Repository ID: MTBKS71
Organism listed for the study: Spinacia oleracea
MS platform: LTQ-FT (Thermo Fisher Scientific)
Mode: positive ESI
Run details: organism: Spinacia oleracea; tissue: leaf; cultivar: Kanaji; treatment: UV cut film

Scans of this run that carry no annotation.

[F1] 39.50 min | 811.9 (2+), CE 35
666.2(23)
680.2(73)
681.0(27)
723.0(26)
736.7(100)
737.5(51)
788.5(18)
793.7(11)
1165.5(27)
1222.5(15)

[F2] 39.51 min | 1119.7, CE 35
598.4(99)
615.9(38)
653.2(74)
780.5(69)
895.5(100)
925.6(45)
1023.8(29)

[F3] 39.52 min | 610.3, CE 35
195.2(18)
236.3(9)
365.2(16)
368.2(13)
397.2(99)
398.2(24)
436.1(14)
448.2(100)
449.2(22)
577.2(24)

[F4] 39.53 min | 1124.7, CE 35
863.5(5)
994.5(9)
995.6(8)
1037.7(6)
1038.6(4)
1065.6(100)
1066.6(90)
1105.6(23)
1106.6(23)

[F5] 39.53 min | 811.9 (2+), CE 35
666.2(22)
680.2(66)
681.0(41)
722.8(20)
736.7(100)
737.5(62)
788.3(13)
1164.5(15)
1165.5(29)
1166.5(14)

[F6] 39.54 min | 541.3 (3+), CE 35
491.6(11)
498.0(6)
509.9(8)
525.9(6)
680.1(8)
736.7(100)
737.4(26)

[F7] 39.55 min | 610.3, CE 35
195.2(15)
365.2(14)
368.1(10)
397.2(95)
398.2(23)
436.2(12)
448.2(100)
449.3(21)
577.2(22)
578.3(10)

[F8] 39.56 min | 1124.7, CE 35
994.5(8)
995.6(8)
1037.6(5)
1038.5(6)
1065.6(79)
1066.6(100)
1067.6(5)
1105.6(20)
1106.6(24)

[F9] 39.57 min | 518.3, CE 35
184.1(37)
500.3(100)

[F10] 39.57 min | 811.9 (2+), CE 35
665.9(10)
666.6(19)
679.9(20)
680.6(64)
722.8(15)
736.8(100)
737.5(40)
788.3(14)
1165.5(21)
1222.5(11)

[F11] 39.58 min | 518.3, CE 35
184.1(35)
500.3(100)

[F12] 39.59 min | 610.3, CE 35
195.1(18)
236.2(12)
365.3(14)
368.1(11)
397.2(93)
398.3(25)
436.1(18)
448.2(100)
449.2(27)
577.2(23)

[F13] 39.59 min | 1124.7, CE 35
994.5(6)
995.5(8)
1037.5(5)
1038.6(6)
1065.5(74)
1066.6(100)
1067.6(5)
1105.6(17)
1106.6(26)

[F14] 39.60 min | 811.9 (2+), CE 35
666.3(19)
666.9(14)
680.2(73)
680.8(33)
723.0(27)
736.7(100)
737.4(76)
788.5(27)
1165.5(28)
1166.5(15)

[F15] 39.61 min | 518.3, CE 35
184.2(34)
500.3(100)

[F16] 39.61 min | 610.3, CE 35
195.2(20)
365.2(14)
368.1(13)
397.2(100)
398.2(27)
436.1(15)
448.2(100)
449.2(23)
577.2(24)
578.2(10)

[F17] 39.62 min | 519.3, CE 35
184.1(52)
185.2(9)
500.2(66)
501.3(100)

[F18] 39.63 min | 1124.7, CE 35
994.5(5)
995.6(9)
1038.6(6)
1065.6(48)
1066.6(100)
1067.6(5)
1105.6(11)
1106.6(26)

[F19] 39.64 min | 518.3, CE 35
184.1(36)
500.3(100)

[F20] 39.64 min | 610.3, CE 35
195.1(18)
236.1(10)
365.2(13)
368.1(14)
397.2(100)
398.2(26)
436.0(14)
448.2(99)
449.2(24)
577.2(23)

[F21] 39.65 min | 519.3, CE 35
184.1(49)
185.2(8)
500.3(43)
501.3(100)

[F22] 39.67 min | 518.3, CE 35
184.1(38)
500.3(100)

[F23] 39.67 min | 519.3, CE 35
184.1(55)
185.2(8)
500.3(66)
501.3(100)

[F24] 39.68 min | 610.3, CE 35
195.1(18)
365.2(16)
368.2(11)
397.2(97)
398.2(21)
436.1(13)
448.2(100)
449.2(21)
577.2(23)
578.4(8)

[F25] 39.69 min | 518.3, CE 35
184.1(38)
500.3(100)

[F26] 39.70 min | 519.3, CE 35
184.1(54)
185.2(7)
500.3(70)
501.3(100)

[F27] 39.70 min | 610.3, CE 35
195.1(19)
236.2(8)
365.2(14)
368.2(10)
397.2(100)
398.3(22)
436.1(14)
448.2(98)
449.2(22)
577.2(24)

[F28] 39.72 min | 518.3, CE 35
184.1(34)
500.2(100)

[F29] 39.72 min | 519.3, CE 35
184.2(44)
185.1(8)
500.3(38)
501.3(100)

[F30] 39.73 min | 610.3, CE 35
195.1(17)
236.2(10)
365.2(14)
368.1(10)
397.2(92)
398.3(26)
436.2(12)
448.2(100)
449.2(21)
577.2(22)
